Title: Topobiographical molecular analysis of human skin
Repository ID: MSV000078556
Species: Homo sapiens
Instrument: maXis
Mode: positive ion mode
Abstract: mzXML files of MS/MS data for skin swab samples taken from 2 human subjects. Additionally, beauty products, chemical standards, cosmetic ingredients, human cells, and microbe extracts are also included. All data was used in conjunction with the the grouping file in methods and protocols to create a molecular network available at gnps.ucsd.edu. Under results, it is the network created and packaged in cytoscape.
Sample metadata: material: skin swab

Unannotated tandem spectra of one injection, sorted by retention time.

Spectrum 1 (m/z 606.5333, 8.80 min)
597.9557 | 100.0; 598.4580 | 81.0
173.1574 | 70.3; 365.1306 | 64.3
115.1116 | 56.0; 598.9548 | 48.8
117.0891 | 47.6; 467.3819 | 36.9
591.5015 | 35.7; 330.7314 | 34.5
366.1389 | 34.5; 357.2806 | 33.3
255.2365 | 32.2; 175.1298 | 31.0
313.3608 | 31.0; 511.4021 | 31.0
218.9209 | 28.6; 231.1964 | 28.6

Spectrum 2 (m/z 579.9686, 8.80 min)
577.9479 | 100.0; 577.4459 | 92.2
568.9324 | 40.6; 571.4095 | 40.4
578.4503 | 39.0; 569.4347 | 33.1
569.9373 | 32.9; 173.1521 | 26.3
115.1108 | 21.7; 231.1956 | 14.5
571.9105 | 13.2; 117.0894 | 10.3
233.1774 | 10.1; 371.2380 | 9.0
576.9375 | 8.9; 289.2397 | 8.3
572.4155 | 8.0; 214.1551 | 7.7

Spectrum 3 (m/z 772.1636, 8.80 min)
173.1496 | 100.0; 233.1744 | 60.8
117.0969 | 55.2; 365.1414 | 43.2
231.1950 | 40.0; 356.7761 | 40.0
115.1128 | 37.6; 348.2885 | 35.2
385.8044 | 34.4; 414.8130 | 33.6
429.2715 | 32.8; 289.2334 | 31.2
770.5952 | 28.8; 177.0611 | 24.0
273.1807 | 24.0; 511.3976 | 24.0
261.2024 | 22.4; 337.2772 | 22.4

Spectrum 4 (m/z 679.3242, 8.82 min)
365.1353 | 100.0; 337.1041 | 50.1
366.1374 | 23.6; 338.1094 | 9.9
663.4507 | 5.6; 367.1425 | 5.4
283.2628 | 4.0; 676.6078 | 3.4
327.0789 | 3.1; 256.2391 | 2.7
440.2059 | 2.3; 439.2019 | 2.0

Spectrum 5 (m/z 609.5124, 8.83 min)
606.9711 | 100.0; 606.4674 | 92.0
607.4720 | 77.2; 597.9545 | 44.2
598.4553 | 30.1; 173.1521 | 20.6
600.4319 | 20.6; 115.1106 | 20.3
601.4309 | 14.2; 598.9615 | 12.1
607.9672 | 11.0; 269.7180 | 9.8
233.1748 | 9.5; 289.2370 | 9.4
231.1959 | 9.1; 328.2592 | 8.8
600.9363 | 8.0; 117.0911 | 6.7

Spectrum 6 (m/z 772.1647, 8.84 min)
173.1518 | 100.0; 115.1109 | 74.2
233.1771 | 46.5; 385.8004 | 42.8
231.1947 | 38.4; 174.1573 | 35.9
770.5994 | 31.4; 291.2156 | 28.3
176.1311 | 26.4; 301.2211 | 26.4
117.0900 | 25.8; 347.2774 | 25.8
327.7623 | 25.1; 764.0846 | 25.1
232.1982 | 24.5; 405.3182 | 24.5
365.1366 | 23.9; 278.7360 | 23.3

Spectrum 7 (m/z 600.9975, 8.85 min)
598.4552 | 100.0; 173.1538 | 79.3
597.9526 | 57.4; 365.1369 | 46.1
598.9548 | 43.9; 231.1957 | 36.7
289.2359 | 31.0; 599.4599 | 27.0
115.1118 | 25.7; 272.1968 | 22.3
233.1756 | 21.6; 299.2387 | 21.0
301.2176 | 21.0; 327.7637 | 21.0
366.1382 | 20.7; 185.1361 | 19.4
243.1788 | 19.4; 249.2009 | 17.6

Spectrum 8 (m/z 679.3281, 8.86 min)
365.1357 | 100.0; 337.1040 | 60.4
366.1384 | 19.0; 663.4493 | 15.3
383.1403 | 10.0; 338.1071 | 9.0
439.2036 | 8.0; 664.4512 | 5.6
367.1412 | 5.1; 440.2078 | 4.7
384.1441 | 4.2; 283.2654 | 3.5
495.2664 | 3.2; 339.1080 | 2.4
591.4562 | 2.4; 327.0804 | 2.4
231.1965 | 2.2; 151.9882 | 2.0

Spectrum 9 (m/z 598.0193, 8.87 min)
173.1528 | 100.0; 269.7187 | 44.2
231.1939 | 37.5; 115.1114 | 35.8
233.1746 | 30.3; 243.1753 | 28.7
298.7403 | 25.7; 327.7610 | 20.3
175.1320 | 19.0; 117.0914 | 14.8
214.1541 | 13.0; 272.1949 | 12.7
405.3188 | 12.4; 347.2778 | 11.0
289.2377 | 9.9; 299.2433 | 9.9
301.2194 | 9.0; 330.2382 | 8.1

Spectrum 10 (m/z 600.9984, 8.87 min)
598.4552 | 100.0; 597.9556 | 74.7
173.1532 | 68.4; 115.1121 | 46.4
598.9587 | 41.3; 231.1950 | 38.5
243.1743 | 32.0; 233.1728 | 27.6
272.1953 | 27.5; 214.1553 | 27.3
174.1559 | 22.8; 599.4568 | 22.5
301.2172 | 21.5; 117.0897 | 20.3
175.1315 | 20.2; 365.1382 | 19.2
269.7177 | 16.2; 298.7411 | 15.8

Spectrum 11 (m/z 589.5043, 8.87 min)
173.1535 | 100.0; 233.1726 | 65.7
115.1111 | 47.4; 231.1956 | 38.7
117.0911 | 36.9; 175.1310 | 32.1
586.4391 | 23.7; 291.2148 | 23.4
586.0919 | 23.4; 118.0930 | 21.9
586.7657 | 18.2; 581.0992 | 17.9
587.7596 | 14.6; 582.4123 | 14.2
174.1563 | 13.9; 337.0943 | 13.1
365.1329 | 12.4; 581.4305 | 12.4

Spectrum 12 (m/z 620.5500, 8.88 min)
365.1411 | 100.0; 617.4713 | 92.3
618.4945 | 92.3; 617.4340 | 89.0
617.9449 | 86.8; 173.1536 | 59.3
231.1929 | 56.1; 618.4321 | 54.9
617.7968 | 52.8; 609.4026 | 48.4
618.9305 | 46.1; 616.9286 | 45.1
598.9601 | 40.7; 117.0879 | 37.4
608.4071 | 37.4; 611.9649 | 37.4
597.9589 | 35.2; 280.6880 | 34.1

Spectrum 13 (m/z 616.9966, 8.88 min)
613.4260 | 100.0; 608.4254 | 92.1
609.4140 | 92.1; 337.1063 | 63.5
173.1512 | 58.7; 233.1719 | 58.7
612.4705 | 58.7; 115.1116 | 57.1
249.0409 | 52.4; 159.1429 | 50.8
611.9673 | 49.2; 411.3586 | 47.6
608.9228 | 47.6; 615.4148 | 47.6
185.1600 | 44.5; 420.3552 | 44.5
614.4794 | 44.5; 117.0882 | 41.3

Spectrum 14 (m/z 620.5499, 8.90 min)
617.4348 | 100.0; 617.9283 | 95.6
611.9680 | 83.8; 618.4313 | 56.9
616.9247 | 55.6; 618.4993 | 43.8
337.1030 | 33.1; 598.4879 | 32.5
365.1378 | 28.1; 233.1712 | 27.5
597.9529 | 25.6; 608.4155 | 25.6
231.1964 | 24.4; 173.1560 | 23.1
612.4693 | 23.1; 175.1319 | 22.5
618.9369 | 22.5; 243.1739 | 18.7

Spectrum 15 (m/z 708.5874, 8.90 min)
365.1364 | 100.0; 663.4526 | 34.3
439.2020 | 33.6; 383.1375 | 32.1
366.1395 | 22.2; 495.2663 | 17.6
664.4551 | 13.8; 327.0784 | 13.0
607.3937 | 10.8; 496.2683 | 9.6
440.2059 | 8.4; 708.5828 | 5.2
184.8921 | 5.1; 367.1368 | 4.9
368.1526 | 4.6; 384.1469 | 4.6
328.0686 | 4.4; 385.1448 | 3.6

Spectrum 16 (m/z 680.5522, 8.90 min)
365.1358 | 100.0; 337.1035 | 60.5
663.4548 | 45.1; 664.4540 | 44.5
366.1384 | 36.7; 439.2041 | 27.3
383.1408 | 22.8; 338.1055 | 20.3
327.0788 | 15.1; 367.1370 | 11.2
495.2621 | 9.8; 665.4590 | 8.2
440.2060 | 7.0; 233.1727 | 5.7
251.0457 | 5.4; 607.3910 | 4.9
384.1460 | 4.5; 611.4381 | 4.1

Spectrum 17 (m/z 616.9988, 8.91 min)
611.9717 | 100.0; 608.9159 | 78.6
613.4252 | 64.3; 231.1952 | 63.2
173.1523 | 60.2; 608.4194 | 60.2
117.0899 | 58.2; 613.9236 | 55.1
115.1111 | 54.1; 280.1828 | 44.9
609.9124 | 38.8; 614.4501 | 36.7
612.4664 | 33.7; 366.1389 | 30.6
334.1716 | 28.6; 347.2776 | 28.6
615.4141 | 28.6; 319.2481 | 27.5

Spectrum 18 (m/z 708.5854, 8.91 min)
365.1354 | 100.0; 663.4522 | 46.1
366.1398 | 34.9; 327.0786 | 32.1
439.2015 | 28.7; 383.1411 | 21.4
664.4577 | 19.7; 495.2646 | 13.0
440.2045 | 10.0; 384.1373 | 7.4
665.4648 | 6.7; 328.0806 | 6.1
496.2688 | 6.0; 337.1111 | 5.6
607.3927 | 4.5; 367.1406 | 4.3
251.0497 | 4.0; 252.0512 | 4.0

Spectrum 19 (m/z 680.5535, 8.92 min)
365.1355 | 100.0; 663.4510 | 63.2
337.1035 | 46.3; 439.2026 | 33.0
383.1412 | 33.0; 366.1370 | 32.4
327.0751 | 24.7; 664.4563 | 17.7
440.2077 | 14.5; 495.2661 | 14.3
384.1415 | 11.8; 338.1068 | 10.3
665.4544 | 9.5; 251.0463 | 7.7
680.5521 | 6.4; 496.2694 | 5.9
307.1113 | 4.8; 607.3875 | 4.1

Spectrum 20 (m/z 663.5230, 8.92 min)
327.0768 | 100.0; 383.1393 | 97.8
439.2025 | 84.8; 607.3911 | 72.8
384.1402 | 32.6; 440.2033 | 28.8
233.1749 | 28.3; 495.2754 | 25.0
251.0485 | 23.4; 608.3889 | 22.8
496.2764 | 21.7; 231.1933 | 21.2
173.1493 | 17.9; 200.9579 | 17.4
465.3381 | 17.4; 328.0782 | 16.9
322.9033 | 15.8; 620.4018 | 15.2

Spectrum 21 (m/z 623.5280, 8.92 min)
620.9849 | 100.0; 621.4866 | 63.8
620.4852 | 60.5; 620.9150 | 21.0
173.1550 | 19.1; 621.9874 | 18.9
611.9686 | 13.0; 620.4122 | 12.8
597.9525 | 12.0; 619.9088 | 11.0
621.3959 | 10.6; 115.1104 | 8.6
612.9686 | 8.4; 298.7361 | 7.9
612.4664 | 7.7; 597.9963 | 7.5
619.1340 | 7.5; 337.1000 | 6.9

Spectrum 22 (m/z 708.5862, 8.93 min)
365.1363 | 100.0; 663.4538 | 54.2
366.1378 | 26.2; 439.2032 | 24.8
664.4562 | 24.8; 383.1401 | 16.3
495.2655 | 10.7; 327.0779 | 10.5
607.3891 | 8.2; 440.2082 | 7.7
384.1421 | 7.5; 665.4565 | 4.7
367.1409 | 4.4; 496.2737 | 4.1
611.4311 | 3.1; 251.0474 | 2.8
231.1955 | 2.4; 441.2007 | 2.4

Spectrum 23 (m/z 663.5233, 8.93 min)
327.0768 | 100.0; 607.3909 | 95.5
383.1387 | 78.8; 439.1970 | 64.3
608.3929 | 36.2; 551.3279 | 34.4
328.0815 | 24.9; 384.1445 | 24.9
252.0516 | 21.3; 385.1483 | 20.8
298.7408 | 20.4; 661.5457 | 19.5
214.1611 | 18.1; 495.2746 | 17.6
173.1514 | 15.8; 251.0478 | 14.9
661.4693 | 14.9; 307.1043 | 14.5

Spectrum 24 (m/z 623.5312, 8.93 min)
620.9838 | 100.0; 620.4824 | 67.0
621.4890 | 34.6; 620.4193 | 19.3
115.1087 | 14.5; 612.4696 | 14.1
598.4589 | 10.7; 611.9692 | 9.1
621.9943 | 9.0; 173.1528 | 8.7
289.2319 | 8.5; 283.1483 | 8.0
621.4190 | 8.0; 312.7515 | 7.8
231.1953 | 7.7; 600.4301 | 7.7
233.1749 | 7.0; 597.9623 | 7.0

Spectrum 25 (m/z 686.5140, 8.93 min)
173.1616 | 100.0; 611.4222 | 94.4
157.1270 | 84.9; 365.1423 | 81.2
283.2620 | 77.4; 235.1555 | 73.6
429.2883 | 71.7; 214.1537 | 67.9
683.5287 | 64.2; 384.1494 | 60.4
290.7189 | 54.7; 666.4752 | 52.8
144.1122 | 50.9; 611.9172 | 50.9
125.0986 | 49.1; 156.9997 | 49.1
491.8462 | 49.1; 625.9016 | 49.1

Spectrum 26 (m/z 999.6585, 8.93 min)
337.1038 | 100.0; 338.1074 | 17.8
686.4417 | 13.5; 685.4329 | 11.2
339.1074 | 5.0; 687.4443 | 5.0
178.1158 | 3.3; 611.4290 | 2.9
224.1380 | 2.6; 233.0868 | 2.6
250.1590 | 2.5; 342.2745 | 2.5
453.7502 | 2.5; 688.4546 | 2.5
928.5131 | 2.5; 962.5768 | 2.5
239.2371 | 2.4; 336.0864 | 2.4

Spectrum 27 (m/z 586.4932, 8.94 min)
173.1530 | 100.0; 115.1121 | 46.5
233.1739 | 42.0; 175.1322 | 36.8
117.0902 | 34.6; 231.1953 | 32.2
291.2153 | 27.6; 349.2572 | 20.5
584.4437 | 20.0; 580.7557 | 14.1
580.4275 | 13.3; 174.1538 | 10.0
176.1377 | 9.2; 579.4454 | 8.8
407.2987 | 8.6; 578.7741 | 8.1
232.1961 | 7.8; 584.7876 | 7.5

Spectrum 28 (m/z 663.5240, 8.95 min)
383.1429 | 100.0; 327.0779 | 87.8
607.3925 | 76.8; 173.1521 | 47.9
384.1432 | 45.3; 328.0816 | 42.6
439.1998 | 38.4; 608.3923 | 37.3
495.2661 | 36.9; 551.3245 | 25.1
243.1761 | 24.0; 117.0899 | 23.6
440.2071 | 21.7; 251.0505 | 19.4
233.1745 | 18.6; 203.1710 | 16.7
307.1077 | 16.0; 611.4142 | 15.2

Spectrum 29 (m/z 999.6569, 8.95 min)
337.1044 | 100.0; 685.4357 | 18.1
338.1085 | 15.8; 339.1094 | 7.9
686.4419 | 7.6; 285.8579 | 3.9
687.4489 | 3.4; 215.0640 | 2.8
100.0873 | 2.7; 135.0905 | 2.5
309.0751 | 2.2; 338.2003 | 2.2
340.1151 | 2.2; 686.5112 | 2.2
337.0581 | 2.1; 364.8973 | 2.1
418.8157 | 2.1; 353.0694 | 2.0

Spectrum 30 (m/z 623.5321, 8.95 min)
620.9843 | 100.0; 620.4827 | 72.9
621.4831 | 53.4; 173.1527 | 20.0
598.4549 | 19.4; 231.1941 | 17.9
620.9251 | 17.6; 597.9530 | 17.0
622.0088 | 16.7; 611.9822 | 14.9
620.4185 | 14.0; 612.4651 | 12.8
619.4625 | 12.5; 115.1140 | 12.2
621.9911 | 12.2; 486.8763 | 9.0
227.1830 | 8.7; 619.9127 | 8.7

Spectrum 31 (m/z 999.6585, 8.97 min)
337.1044 | 100.0; 338.1080 | 29.8
685.4387 | 24.6; 686.4389 | 6.8
687.4389 | 4.0; 234.1748 | 3.6
406.9428 | 3.5; 658.4617 | 3.3
517.2869 | 2.9; 659.8705 | 2.9
127.1080 | 2.8; 439.2006 | 2.8
737.5034 | 2.8; 339.1098 | 2.7
445.1141 | 2.7; 959.7416 | 2.7
175.1537 | 2.6; 575.3597 | 2.6

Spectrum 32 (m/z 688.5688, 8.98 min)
685.4352 | 100.0; 686.4388 | 85.7
686.0119 | 17.7; 686.5104 | 14.1
685.5117 | 14.0; 157.1211 | 11.1
610.3953 | 5.7; 268.2318 | 5.5
269.7252 | 5.4; 668.4478 | 5.0
311.2039 | 4.7; 301.2123 | 4.5
686.1265 | 4.5; 173.1534 | 4.4
322.2288 | 4.4; 611.9374 | 4.4
687.0194 | 4.4; 670.1143 | 4.2

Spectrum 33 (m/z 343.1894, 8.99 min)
163.0746 | 100.0; 105.0330 | 26.7
164.0784 | 15.8; 106.0370 | 4.2
165.0728 | 4.1; 184.1470 | 3.8
250.1876 | 3.6; 296.7332 | 3.6
255.1905 | 3.5; 133.0992 | 3.4
146.8196 | 3.4; 151.0755 | 3.4
177.1143 | 3.4; 141.0877 | 3.2
341.3056 | 3.2; 107.9661 | 3.1
123.9406 | 3.1; 145.0998 | 3.1

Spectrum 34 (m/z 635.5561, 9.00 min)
626.9778 | 100.0; 173.1534 | 84.5
627.4764 | 76.5; 635.5610 | 58.8
633.4628 | 47.8; 627.9763 | 45.6
231.1947 | 41.9; 283.2660 | 41.2
298.7398 | 36.0; 633.8080 | 33.1
117.0917 | 31.6; 269.7135 | 30.9
633.4236 | 30.9; 365.1356 | 29.4
115.1096 | 28.7; 289.2392 | 28.7
433.3515 | 28.7; 233.1753 | 27.9

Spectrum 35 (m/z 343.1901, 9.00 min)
163.0755 | 100.0; 105.0327 | 16.0
223.1361 | 9.0; 164.0771 | 8.4
279.1612 | 6.6; 106.0370 | 6.3
227.1216 | 6.3; 307.2254 | 6.3
135.0444 | 6.0; 137.0945 | 6.0
257.9642 | 6.0; 261.1641 | 6.0
145.1811 | 5.7; 250.9805 | 5.7
303.1028 | 5.7; 341.4144 | 5.7
341.2751 | 5.4

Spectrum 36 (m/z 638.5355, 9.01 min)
635.4907 | 100.0; 635.9886 | 76.4
636.4907 | 70.2; 627.4717 | 24.9
626.9771 | 20.3; 173.1526 | 20.0
629.9671 | 20.0; 243.1769 | 16.1
328.2644 | 15.1; 635.5469 | 14.8
627.9700 | 13.8; 272.1993 | 13.1
636.9973 | 13.1; 231.1998 | 12.8
405.3295 | 12.5; 269.7185 | 12.1
365.1291 | 12.1; 629.4529 | 12.1

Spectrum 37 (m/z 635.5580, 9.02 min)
626.9771 | 100.0; 627.4756 | 72.4
173.1515 | 66.9; 115.1096 | 66.3
283.2612 | 58.3; 629.9474 | 52.2
628.4727 | 46.0; 633.4705 | 41.1
289.2307 | 40.5; 633.5422 | 39.9
269.7203 | 38.7; 298.7384 | 36.8
231.1955 | 33.7; 175.1330 | 32.5
627.0335 | 30.7; 365.1343 | 30.1
233.1737 | 28.8; 633.4193 | 28.2

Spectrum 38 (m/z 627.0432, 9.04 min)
625.1292 | 100.0; 173.1534 | 70.2
269.7174 | 69.7; 625.4696 | 54.0
231.1944 | 52.3; 624.7900 | 50.6
115.1121 | 47.8; 233.1732 | 37.6
619.4523 | 30.9; 623.8022 | 30.9
175.1334 | 30.3; 117.0931 | 28.1
270.2225 | 28.1; 291.2169 | 28.1
298.7362 | 27.0; 356.7793 | 25.3
619.1065 | 23.6; 327.7591 | 23.0

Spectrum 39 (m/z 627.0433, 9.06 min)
173.1530 | 100.0; 115.1114 | 73.8
624.7919 | 67.5; 269.7180 | 61.9
625.1263 | 60.7; 231.1961 | 58.1
233.1735 | 39.3; 625.4652 | 38.7
117.0910 | 35.1; 298.7387 | 33.3
327.7608 | 28.9; 301.2147 | 27.7
243.1748 | 25.9; 272.1953 | 25.0
330.2369 | 24.4; 356.7819 | 23.8
623.8108 | 22.0; 385.8115 | 21.1

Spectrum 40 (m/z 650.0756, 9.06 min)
337.1050 | 100.0; 338.1092 | 19.0
648.4305 | 6.5; 339.1120 | 5.4
647.9614 | 3.8; 255.2339 | 3.1
647.5966 | 2.5; 647.4647 | 2.4
646.6022 | 2.3

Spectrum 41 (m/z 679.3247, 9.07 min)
365.1354 | 100.0; 337.1043 | 56.2
366.1384 | 26.2; 338.1077 | 9.7
663.4489 | 9.1; 383.1355 | 8.6
283.2592 | 6.4; 367.1425 | 5.9
664.4561 | 5.9; 676.6039 | 3.5
439.1987 | 2.9; 175.1345 | 2.7
301.2169 | 2.5; 214.1509 | 2.4
640.4476 | 2.4; 285.2665 | 2.2
327.7483 | 2.2; 677.6016 | 2.2

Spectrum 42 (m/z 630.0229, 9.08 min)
627.4772 | 100.0; 173.1530 | 99.9
626.9731 | 98.2; 627.9799 | 65.5
115.1105 | 50.0; 231.1950 | 35.9
214.1554 | 30.1; 233.1732 | 27.3
299.2393 | 26.7; 269.7195 | 26.2
298.7408 | 24.0; 243.1748 | 21.1
272.1958 | 21.1; 117.0909 | 20.7
289.2348 | 20.0; 175.1315 | 19.6
283.2628 | 19.5; 327.7610 | 15.3

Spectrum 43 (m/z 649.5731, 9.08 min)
337.1044 | 100.0; 338.1078 | 19.5
647.4603 | 6.7; 646.4587 | 6.1
646.9559 | 4.2; 255.2320 | 3.8
640.9896 | 3.3; 647.6057 | 3.1
645.9532 | 2.7; 646.5912 | 2.5
626.9781 | 2.2; 117.0910 | 2.2
283.2628 | 2.2; 347.2835 | 2.1
281.2401 | 2.1; 339.1093 | 2.1
641.4937 | 2.1

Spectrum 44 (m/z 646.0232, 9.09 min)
337.1025 | 100.0; 644.4789 | 62.0
642.4547 | 61.5; 644.1412 | 58.5
173.1547 | 40.0; 255.2315 | 38.5
641.9449 | 30.0; 243.1758 | 27.0
283.2641 | 27.0; 643.5035 | 27.0
309.2834 | 26.5; 641.9870 | 25.0
298.7295 | 24.5; 638.4496 | 24.5
115.1120 | 23.0; 626.9613 | 23.0
640.9899 | 22.5; 637.9517 | 19.5

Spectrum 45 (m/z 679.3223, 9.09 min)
365.1362 | 100.0; 337.1041 | 59.7
366.1388 | 26.5; 338.1059 | 11.3
367.1390 | 7.4; 663.4512 | 6.6
327.0822 | 6.6; 339.1111 | 4.7
214.1521 | 4.1; 283.2596 | 4.0
243.1709 | 3.9; 117.0900 | 3.7
233.1792 | 3.6; 384.1442 | 3.6
664.4553 | 3.5; 383.1386 | 3.2
675.4669 | 3.2; 440.2111 | 2.9

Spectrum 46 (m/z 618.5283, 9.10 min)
173.1520 | 100.0; 233.1724 | 85.1
231.1965 | 43.0; 115.1110 | 38.4
291.2167 | 32.4; 117.0904 | 28.1
175.1324 | 27.1; 407.3001 | 20.5
365.1314 | 17.9; 349.2607 | 16.9
115.0732 | 15.6; 175.1541 | 15.2
232.1893 | 12.9; 289.2356 | 12.9
425.3178 | 12.9; 249.2037 | 12.6
337.1068 | 12.6; 581.4327 | 12.2

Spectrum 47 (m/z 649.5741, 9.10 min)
337.1037 | 100.0; 646.4517 | 22.0
338.1055 | 21.6; 646.9489 | 18.8
647.4442 | 13.2; 173.1561 | 6.0
115.1094 | 5.8; 645.9548 | 5.6
640.9909 | 4.9; 117.0899 | 4.8
641.4933 | 3.7; 646.1224 | 3.6
339.1086 | 3.3; 647.5915 | 3.3
646.5989 | 3.3; 255.2312 | 2.9
627.4687 | 2.9; 647.9606 | 2.9

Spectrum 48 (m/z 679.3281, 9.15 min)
365.1359 | 100.0; 337.1046 | 44.1
366.1386 | 28.6; 338.1065 | 8.2
339.1127 | 4.6; 640.4382 | 4.2
283.2593 | 4.0; 367.1424 | 3.6
233.1740 | 3.5; 663.4536 | 3.4
677.6203 | 2.4; 640.9485 | 2.1

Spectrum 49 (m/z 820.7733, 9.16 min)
283.2621 | 100.0; 284.2640 | 18.8
365.1334 | 17.0; 255.2288 | 14.8
469.3351 | 9.3; 337.1116 | 8.9
115.0891 | 8.6; 261.7070 | 8.3
439.0145 | 8.3; 446.3180 | 8.3
818.2679 | 8.3; 267.1708 | 8.0
405.1994 | 8.0; 158.1000 | 7.7
304.2213 | 7.7; 333.2018 | 7.7
341.2485 | 7.7; 158.1275 | 7.4

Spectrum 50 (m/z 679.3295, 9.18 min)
365.1360 | 100.0; 337.1046 | 48.1
366.1387 | 32.1; 338.1060 | 13.5
283.2635 | 7.9; 640.4339 | 5.6
676.5957 | 3.4; 367.1398 | 3.1
663.4550 | 3.0; 284.2674 | 2.9
289.2303 | 2.9; 677.6132 | 2.8
233.1728 | 2.7; 383.1387 | 2.6
640.9491 | 2.6; 677.4784 | 2.5
349.2643 | 2.2; 250.1964 | 2.2

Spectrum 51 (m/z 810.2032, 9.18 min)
365.1328 | 100.0; 283.2642 | 97.2
173.1543 | 72.6; 808.6896 | 61.7
640.4616 | 56.2; 117.0892 | 54.8
640.9444 | 54.8; 429.2781 | 49.3
807.5298 | 45.2; 808.5489 | 45.2
243.2109 | 42.5; 327.2046 | 39.7
231.1991 | 38.4; 272.1858 | 38.4
175.1303 | 37.0; 284.2617 | 35.6
239.1692 | 34.3; 233.1725 | 32.9

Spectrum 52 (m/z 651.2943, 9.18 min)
337.1042 | 100.0; 338.1075 | 21.4
648.4343 | 14.9; 648.9313 | 7.6
173.1531 | 5.3; 649.4302 | 5.0
649.5077 | 4.7; 174.1550 | 4.1
233.1810 | 4.0; 115.1118 | 3.9
291.2231 | 3.6; 117.0884 | 3.4
272.2032 | 3.0; 327.7631 | 2.9
339.1092 | 2.9; 225.1629 | 2.8
336.6585 | 2.8; 335.1790 | 2.7

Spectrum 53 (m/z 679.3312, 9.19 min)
365.1356 | 100.0; 337.1050 | 41.6
366.1395 | 20.1; 338.1085 | 8.5
283.2616 | 4.9; 367.1417 | 4.7
173.1506 | 2.9; 339.1055 | 2.8
233.1786 | 2.1; 269.7213 | 2.1

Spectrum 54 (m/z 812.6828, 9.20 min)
810.1147 | 100.0; 809.6140 | 95.2
810.6184 | 61.8; 115.1116 | 24.1
811.1196 | 22.5; 283.2668 | 15.4
173.1551 | 13.3; 117.0893 | 12.4
175.1325 | 11.0; 810.3255 | 10.1
337.1093 | 9.2; 641.4506 | 9.0
231.1931 | 8.5; 233.1727 | 8.5
365.1339 | 8.0; 174.1600 | 6.9
810.4953 | 6.4; 467.8118 | 6.2

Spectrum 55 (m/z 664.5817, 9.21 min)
656.9918 | 100.0; 655.9994 | 79.8
269.2490 | 77.3; 656.5044 | 75.6
662.5865 | 73.9; 173.1525 | 70.6
117.0893 | 68.1; 661.8387 | 64.7
365.1330 | 58.8; 658.4645 | 53.8
380.9561 | 47.9; 115.1098 | 42.9
662.5097 | 40.3; 662.4588 | 36.1
661.9743 | 33.6; 657.5086 | 31.9
662.0042 | 31.9; 175.1290 | 31.1

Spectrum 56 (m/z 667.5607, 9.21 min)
665.0102 | 100.0; 664.5060 | 94.2
665.5120 | 34.3; 656.0020 | 22.3
666.0131 | 20.8; 665.5759 | 18.7
269.7123 | 16.3; 656.4963 | 15.7
173.1486 | 13.9; 231.1959 | 13.5
664.1642 | 13.3; 665.9402 | 12.9
365.1344 | 10.1; 337.1057 | 9.4
353.0785 | 9.4; 663.8179 | 8.4
665.1417 | 7.5; 353.1263 | 7.1

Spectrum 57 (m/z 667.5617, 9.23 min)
665.0120 | 100.0; 664.5105 | 90.1
665.5142 | 47.6; 173.1534 | 11.8
666.0115 | 10.7; 655.9963 | 9.6
231.1953 | 9.0; 115.1112 | 8.2
658.4769 | 8.0; 656.4951 | 7.5
233.1723 | 7.5; 664.1650 | 5.7
657.0013 | 5.4; 658.9731 | 4.7
657.4994 | 4.6; 659.4722 | 4.4
117.0892 | 3.9; 353.0820 | 3.4

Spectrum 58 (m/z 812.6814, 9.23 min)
810.1136 | 100.0; 809.6157 | 91.3
810.6174 | 44.7; 811.1190 | 21.9
173.1534 | 18.7; 365.1403 | 12.0
175.1314 | 11.7; 231.1951 | 9.9
233.1774 | 9.2; 115.1106 | 8.1
117.0914 | 7.4; 810.5488 | 6.6
283.2632 | 6.3; 445.3146 | 4.9
115.0761 | 4.8; 808.6859 | 4.7
369.2586 | 4.5; 485.3434 | 4.4

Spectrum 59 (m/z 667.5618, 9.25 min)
665.0125 | 100.0; 664.5096 | 75.3
665.5140 | 49.3; 173.1526 | 18.5
666.0155 | 14.8; 656.5022 | 9.6
655.9966 | 9.3; 298.7386 | 7.8
115.1113 | 6.7; 175.1315 | 6.4
231.1956 | 6.2; 658.4731 | 4.7
233.1756 | 4.6; 117.0905 | 4.6
658.9734 | 4.3; 657.0034 | 4.1
269.7213 | 3.5; 289.2396 | 3.3

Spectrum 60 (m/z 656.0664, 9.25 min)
173.1548 | 100.0; 337.1040 | 94.9
339.1135 | 93.9; 309.2805 | 79.4
233.1729 | 76.3; 117.0916 | 60.9
338.1082 | 58.8; 327.7606 | 54.7
653.5069 | 54.7; 272.1908 | 46.4
231.1974 | 45.4; 654.5130 | 45.4
637.4890 | 43.3; 289.2267 | 42.3
118.0903 | 41.3; 270.2321 | 41.3
301.7230 | 40.2; 395.2947 | 40.2

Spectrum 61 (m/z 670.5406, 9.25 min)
667.4897 | 100.0; 666.9880 | 78.1
667.9904 | 42.4; 668.4938 | 25.5
668.9919 | 9.6; 173.1543 | 6.6
658.4722 | 4.8; 115.1130 | 3.8
313.1884 | 3.4; 659.9862 | 3.4
311.2247 | 3.2; 371.2419 | 3.2
243.1762 | 2.9; 667.1523 | 2.9
185.1339 | 2.8; 231.1933 | 2.8
256.1574 | 2.8; 255.1561 | 2.6

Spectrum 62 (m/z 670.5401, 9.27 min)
666.9875 | 100.0; 667.4904 | 98.4
667.9893 | 64.1; 668.4905 | 29.2
668.9963 | 9.3; 658.4717 | 9.1
173.1541 | 7.1; 658.9788 | 6.8
115.1107 | 6.4; 659.4720 | 4.7
485.3473 | 3.1; 243.1718 | 2.9
233.1708 | 2.8; 313.2010 | 2.7
117.0889 | 2.7; 506.3400 | 2.7
371.2404 | 2.6; 174.1558 | 2.3

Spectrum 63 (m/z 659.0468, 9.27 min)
655.9976 | 100.0; 656.5001 | 98.3
173.1531 | 94.7; 231.1955 | 68.8
657.0023 | 52.9; 115.1108 | 49.6
272.1966 | 46.7; 289.2375 | 46.3
117.0891 | 41.8; 657.4990 | 39.7
269.7187 | 37.3; 385.7974 | 33.6
250.1981 | 32.4; 298.7417 | 28.7
309.2787 | 28.3; 411.3601 | 27.9
327.7600 | 27.1; 270.2217 | 25.0

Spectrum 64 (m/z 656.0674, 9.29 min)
173.1534 | 100.0; 298.7400 | 60.7
233.1744 | 55.9; 115.1113 | 52.5
269.7187 | 51.7; 231.1947 | 51.2
117.0897 | 30.1; 327.7608 | 26.4
175.1322 | 26.3; 330.2383 | 20.8
337.1031 | 20.8; 289.2359 | 19.7
174.1559 | 18.0; 301.2182 | 18.0
272.1976 | 17.5; 356.7809 | 16.0
243.1766 | 15.9; 270.2174 | 15.9

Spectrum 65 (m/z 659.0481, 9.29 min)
173.1537 | 100.0; 655.9970 | 74.8
656.4968 | 62.1; 656.9988 | 57.6
233.1738 | 42.6; 269.7188 | 34.1
115.1117 | 33.7; 231.1955 | 31.6
289.2342 | 26.3; 272.1924 | 23.7
175.1325 | 21.0; 243.1708 | 20.2
309.2783 | 19.5; 330.2349 | 19.2
298.7392 | 18.9; 657.4979 | 16.2
291.2182 | 14.5; 301.2172 | 12.2

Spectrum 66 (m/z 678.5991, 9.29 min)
365.1354 | 100.0; 337.1042 | 46.0
366.1388 | 21.3; 338.1065 | 10.6
283.2618 | 5.1; 674.9775 | 4.5
675.4753 | 4.4; 367.1406 | 3.7
676.4835 | 3.6; 675.9736 | 3.0
676.6117 | 2.7

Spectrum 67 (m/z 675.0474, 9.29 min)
365.1346 | 100.0; 337.1044 | 57.4
671.4650 | 15.8; 283.2608 | 11.1
366.1440 | 8.7; 173.1501 | 6.1
284.2643 | 5.6; 666.4615 | 4.8
670.9647 | 4.6; 243.0974 | 4.3
666.9791 | 4.1; 672.4954 | 3.5
338.1095 | 3.0; 673.4941 | 2.9
255.2279 | 2.8; 280.2379 | 2.8
671.2610 | 2.7; 359.9459 | 2.6

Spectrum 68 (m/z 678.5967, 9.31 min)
365.1359 | 100.0; 337.1041 | 50.0
366.1385 | 20.8; 338.1071 | 15.1
675.4767 | 7.8; 283.2615 | 5.9
674.9707 | 4.8; 676.4789 | 3.6
115.1107 | 3.5; 367.1425 | 3.5
339.1100 | 3.1; 675.9709 | 3.1
117.0888 | 3.0; 173.1541 | 2.5
676.6078 | 2.5; 655.9967 | 2.0

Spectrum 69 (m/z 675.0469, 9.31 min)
365.1346 | 100.0; 337.1029 | 55.4
283.2614 | 20.3; 671.4714 | 19.2
366.1391 | 15.3; 173.1491 | 9.5
115.1121 | 7.4; 671.9684 | 6.9
338.1053 | 5.1; 673.4863 | 4.9
117.0891 | 4.3; 666.4572 | 4.2
399.3135 | 4.1; 670.9641 | 3.9
672.4713 | 3.6; 672.5635 | 3.5
670.0182 | 3.3; 670.5482 | 3.0

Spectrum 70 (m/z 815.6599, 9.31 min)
812.5951 | 100.0; 813.0937 | 66.4
812.0913 | 57.6; 813.5959 | 25.2
814.1007 | 10.7; 173.1526 | 8.4
337.1027 | 5.8; 811.6235 | 5.7
365.1324 | 5.7; 429.2777 | 5.5
115.1097 | 5.3; 231.1964 | 4.5
499.3411 | 4.4; 369.2596 | 4.0
371.2383 | 4.0; 283.2655 | 3.8
804.5800 | 3.5; 811.9686 | 3.4

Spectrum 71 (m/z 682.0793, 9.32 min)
365.1360 | 100.0; 337.1036 | 45.3
366.1375 | 28.5; 678.5238 | 19.1
679.0263 | 18.3; 338.1062 | 13.1
679.5252 | 10.9; 367.1414 | 5.6
680.0228 | 5.5; 680.5472 | 3.9
678.4558 | 3.6; 339.1107 | 3.2
656.4954 | 3.1; 231.1981 | 2.6
680.4783 | 2.3; 655.9971 | 2.1
551.3334 | 2.1

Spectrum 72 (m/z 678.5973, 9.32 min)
365.1364 | 100.0; 337.1048 | 43.3
366.1384 | 21.9; 675.4767 | 11.1
674.9722 | 9.3; 338.1071 | 8.5
675.9745 | 6.4; 676.4791 | 4.9
367.1426 | 4.6; 283.2602 | 4.4
117.0903 | 3.6; 676.6083 | 3.3
173.1504 | 3.1; 115.1102 | 2.8
676.9795 | 2.5; 233.1731 | 2.2

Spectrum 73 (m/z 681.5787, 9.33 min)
365.1359 | 100.0; 337.1044 | 39.0
366.1387 | 29.2; 678.5241 | 28.8
679.0283 | 23.2; 338.1092 | 16.6
679.5276 | 13.6; 680.0318 | 6.1
677.9512 | 5.2; 255.2317 | 4.3
678.9512 | 4.0; 678.4576 | 4.0
367.1396 | 3.7; 173.1516 | 3.3
670.0052 | 2.4

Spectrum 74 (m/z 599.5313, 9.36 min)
411.3615 | 100.0; 412.3624 | 53.7
295.1862 | 18.4; 261.1110 | 15.3
337.1048 | 12.6; 195.0984 | 11.7
267.2295 | 11.7; 365.1328 | 11.4
277.1745 | 8.5; 413.3718 | 8.5
580.5543 | 8.3; 253.2142 | 7.0
135.0788 | 6.6; 184.1114 | 6.3
243.9308 | 6.3; 269.2493 | 6.3
317.1710 | 6.3; 379.3281 | 6.1
